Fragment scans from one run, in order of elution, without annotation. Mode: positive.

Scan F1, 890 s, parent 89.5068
77.9987 17
82.9963 4
86.0074 9
87.0035 100

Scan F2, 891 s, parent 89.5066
77.9985 15
86.0061 6
87.0036 100
88.0040 4

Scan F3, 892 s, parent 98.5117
77.9990 18
81.9972 4
87.0037 100
90.9495 5
96.0084 54

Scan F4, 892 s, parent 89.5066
77.9982 27
82.9948 4
86.0079 4
87.0039 100

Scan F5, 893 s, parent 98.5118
77.0000 4
77.9977 15
82.9959 4
86.8848 4
87.0041 100
88.8977 7
89.0037 3
89.9633 6
90.9458 3
90.9888 5
96.0097 36
97.0116 4

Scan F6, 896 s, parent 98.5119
77.9982 5
86.0090 6
87.0040 100
88.0208 5
89.9637 10
90.0091 7
90.9475 7
92.0023 9
95.0119 5
96.0097 46
96.1189 6

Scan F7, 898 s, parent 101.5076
77.0017 8
77.9984 39
79.9972 6
81.9384 3
82.9965 7
83.9970 7
87.0039 100
88.0035 18
89.0020 4
90.9482 4
91.0022 5
92.9995 4
96.0093 28
97.0111 7
99.0135 10
99.9464 6

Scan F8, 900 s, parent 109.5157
77.9990 32
86.0045 6
87.0046 100
87.0350 3
88.0052 3
89.0038 4
96.0075 8
97.0106 9
99.9486 14
100.9492 4

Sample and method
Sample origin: Citrus sinensis
Mass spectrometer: maXis 4G
Study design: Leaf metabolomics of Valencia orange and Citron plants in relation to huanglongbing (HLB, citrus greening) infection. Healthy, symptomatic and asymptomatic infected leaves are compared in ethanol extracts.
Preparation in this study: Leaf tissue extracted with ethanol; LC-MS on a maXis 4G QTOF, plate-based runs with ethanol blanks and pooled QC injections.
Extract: ethanol
Strain: Valencia orange
Material: leaf
Data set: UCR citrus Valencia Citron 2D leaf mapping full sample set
